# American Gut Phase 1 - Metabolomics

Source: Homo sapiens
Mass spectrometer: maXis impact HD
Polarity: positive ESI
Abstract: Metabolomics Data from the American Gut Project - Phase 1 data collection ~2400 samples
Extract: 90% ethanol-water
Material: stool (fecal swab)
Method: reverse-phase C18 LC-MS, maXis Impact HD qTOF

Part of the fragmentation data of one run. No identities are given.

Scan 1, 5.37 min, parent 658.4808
101.069 95
117.090 999
135.105 110
165.095 148
175.131 859
233.162 101
327.171 136
349.254 184
357.095 142
357.147 110

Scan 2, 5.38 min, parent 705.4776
175.146 52
201.165 46
203.178 32
215.179 107
229.197 38
357.151 44
357.278 999
358.285 283
415.281 33
701.329 40

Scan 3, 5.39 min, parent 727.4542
175.118 58
209.131 62
335.159 116
358.284 75
415.283 999
416.282 201
433.300 100
581.918 53
703.300 151
725.336 53

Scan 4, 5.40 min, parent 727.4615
358.285 85
359.265 81
415.282 999
416.287 313
433.296 162
434.316 95
678.826 106
703.329 87
725.366 89
725.927 89

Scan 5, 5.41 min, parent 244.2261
81.069 75
82.035 70
97.987 61
109.100 67
215.134 64
227.124 84
227.201 156
236.129 92
242.285 64
244.225 999

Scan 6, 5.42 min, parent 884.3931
124.085 188
299.139 999
300.141 220
579.233 211
583.246 177
584.261 235
585.264 195
597.249 235
598.247 111
884.383 538

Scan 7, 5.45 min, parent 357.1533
95.116 813
131.084 790
161.132 767
172.990 720
217.199 836
262.182 720
269.028 697
337.218 999
340.277 767
341.243 883

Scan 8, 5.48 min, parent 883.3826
124.086 135
286.133 272
299.138 999
300.141 235
301.144 130
583.244 130
584.262 358
585.245 321
597.243 272
883.376 956

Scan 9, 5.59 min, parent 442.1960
122.069 137
226.109 93
257.124 98
271.146 103
277.114 105
286.135 129
287.140 633
299.137 999
300.142 280
395.122 93

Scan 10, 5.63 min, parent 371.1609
95.085 65
195.107 83
300.762 79
304.804 74
310.177 112
311.185 72
329.219 70
346.205 81
348.167 72
371.164 999

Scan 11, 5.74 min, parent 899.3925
185.139 182
583.249 186
717.359 199
719.320 162
779.354 142
839.357 273
839.411 142
844.873 145
897.385 159
899.398 999

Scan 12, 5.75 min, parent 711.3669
133.086 162
163.120 138
371.163 999
373.152 138
385.176 960
386.178 135
669.382 156
672.187 144
708.367 117
709.471 111
